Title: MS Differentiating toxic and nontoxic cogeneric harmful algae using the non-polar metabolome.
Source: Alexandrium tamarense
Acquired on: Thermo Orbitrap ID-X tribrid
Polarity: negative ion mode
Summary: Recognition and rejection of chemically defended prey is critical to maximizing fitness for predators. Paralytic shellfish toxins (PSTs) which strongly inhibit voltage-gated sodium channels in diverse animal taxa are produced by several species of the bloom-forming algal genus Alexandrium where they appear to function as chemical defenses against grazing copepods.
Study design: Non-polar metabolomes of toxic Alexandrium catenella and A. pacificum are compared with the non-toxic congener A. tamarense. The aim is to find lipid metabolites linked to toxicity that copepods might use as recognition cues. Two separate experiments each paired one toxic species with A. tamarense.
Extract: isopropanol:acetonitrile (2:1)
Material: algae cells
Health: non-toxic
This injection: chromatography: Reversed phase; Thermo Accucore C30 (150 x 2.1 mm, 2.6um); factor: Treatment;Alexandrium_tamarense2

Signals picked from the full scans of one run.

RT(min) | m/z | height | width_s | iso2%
2.50 | 373.010 | 1.3e5 | 24 | -
2.50 | 679.442 | 1.3e5 | 6 | -
2.50 | 913.601 | 1.2e5 | 5 | -
2.50 | 830.543 | 1.1e5 | 4 | -
2.51 | 631.396 | 6.0e5 | 3 | -
2.51 | 564.354 | 5.8e5 | 4 | -
2.51 | 742.444 | 4.2e5 | 3 | -
2.51 | 311.259 | 3.9e5 | 4 | -
2.51 | 482.349 | 3.4e5 | 4 | -
2.51 | 1062.925 | 3.3e5 | 6 | -
2.51 | 744.454 | 2.9e5 | 4 | -
2.51 | 845.472 | 2.5e5 | 4 | -
2.51 | 848.553 | 2.4e5 | 6 | -
2.51 | 431.338 | 2.4e5 | 3 | -
2.51 | 929.542 | 2.3e5 | 6 | -
2.51 | 513.381 | 2.1e5 | 4 | -
2.51 | 857.575 | 2.0e5 | 5 | -
2.51 | 596.326 | 2.0e5 | 3 | -
2.51 | 436.344 | 1.7e5 | 3 | -
2.51 | 727.443 | 1.7e5 | 5 | -
2.51 | 524.278 | 1.6e5 | 2 | -
2.51 | 424.352 | 1.6e5 | 7 | -
2.51 | 409.369 | 1.4e5 | 4 | -
2.51 | 659.351 | 1.2e5 | 3 | -
2.51 | 695.510 | 1.2e5 | 9 | -
2.51 | 749.484 | 1.2e5 | 6 | -
2.51 | 723.423 | 1.2e5 | 15 | -
2.52 | 403.264 | 5.9e5 | 3 | -
2.52 | 772.477 | 5.0e5 | 4 | -
2.52 | 666.495 | 2.9e5 | 4 | -
2.52 | 299.099 | 2.5e5 | 12 | -
2.52 | 778.457 | 2.4e5 | 7 | -
2.52 | 881.636 | 1.5e5 | 4 | -
2.52 | 661.435 | 1.4e5 | 4 | -
2.52 | 1265.982 | 1.2e5 | 7 | -
2.52 | 839.451 | 1.1e5 | 6 | -
2.53 | 632.302 | 7.7e5 | 3 | 34
2.53 | 517.310 | 7.1e5 | 3 | 37
2.53 | 735.451 | 6.5e5 | 4 | -
2.53 | 807.493 | 6.2e5 | 3 | -
2.53 | 472.321 | 5.8e5 | 3 | -
2.53 | 508.298 | 4.7e5 | 3 | -
2.53 | 439.380 | 4.1e5 | 5 | -
2.53 | 586.312 | 4.0e5 | 3 | -
2.53 | 488.266 | 3.6e5 | 3 | -
2.53 | 510.295 | 3.2e5 | 3 | -
2.53 | 581.478 | 2.9e5 | 14 | -
2.53 | 641.315 | 2.8e5 | 4 | -
2.53 | 995.193 | 2.5e5 | 3 | -
2.53 | 962.637 | 2.5e5 | 3 | -
2.53 | 865.543 | 2.5e5 | 9 | -
2.53 | 892.580 | 2.2e5 | 15 | -
2.53 | 581.329 | 2.2e5 | 3 | -
2.53 | 432.333 | 1.9e5 | 3 | -
2.53 | 898.606 | 1.8e5 | 2 | -
2.53 | 537.323 | 1.6e5 | 3 | -
2.53 | 804.477 | 1.4e5 | 13 | -
2.53 | 474.318 | 1.4e5 | 3 | -
2.53 | 525.254 | 1.4e5 | 2 | -
2.54 | 951.553 | 5.9e5 | 3 | 75
2.54 | 667.421 | 5.8e5 | 7 | -
2.54 | 772.454 | 5.6e5 | 3 | -
2.54 | 961.582 | 5.5e5 | 3 | -
2.54 | 657.354 | 4.3e5 | 3 | -
2.54 | 1029.569 | 3.3e5 | 3 | -
2.54 | 681.458 | 3.2e5 | 9 | -
2.54 | 521.328 | 3.2e5 | 3 | -
2.54 | 761.467 | 3.1e5 | 4 | -
2.54 | 772.500 | 2.8e5 | 3 | -
2.54 | 555.329 | 2.6e5 | 4 | -
2.54 | 637.505 | 1.9e5 | 6 | -
2.54 | 1365.976 | 1.8e5 | 17 | -
2.54 | 669.375 | 1.4e5 | 3 | -
2.54 | 291.008 | 1.3e5 | 9 | -
2.55 | 805.478 | 4.9e5 | 3 | -
2.55 | 479.411 | 3.5e5 | 9 | -
2.55 | 671.391 | 3.2e5 | 4 | -
2.55 | 878.600 | 2.5e5 | 4 | -
2.55 | 577.395 | 2.5e5 | 3 | -
2.55 | 855.595 | 2.4e5 | 5 | -
2.55 | 546.345 | 2.3e5 | 4 | -
2.55 | 1137.585 | 2.2e5 | 4 | -
2.55 | 525.381 | 2.1e5 | 7 | -
2.55 | 655.442 | 2.0e5 | 4 | -
2.55 | 521.459 | 2.0e5 | 8 | -
2.55 | 491.411 | 1.9e5 | 4 | -
2.55 | 549.454 | 1.7e5 | 11 | -
2.55 | 939.634 | 1.6e5 | 2 | -
2.55 | 747.425 | 1.5e5 | 8 | -
2.55 | 978.572 | 1.3e5 | 3 | -
2.55 | 492.415 | 1.1e5 | 3 | -
2.56 | 683.474 | 2.4e5 | 13 | -
2.56 | 684.451 | 2.2e5 | 4 | -
2.56 | 874.569 | 1.6e5 | 7 | -
2.56 | 891.467 | 1.3e5 | 7 | -
2.56 | 599.370 | 1.2e5 | 5 | -
2.56 | 811.488 | 1.1e5 | 2 | -
2.56 | 685.432 | 7.7e5 | 4 | -
2.56 | 961.517 | 2.5e5 | 3 | -
2.56 | 729.458 | 1.7e5 | 6 | -
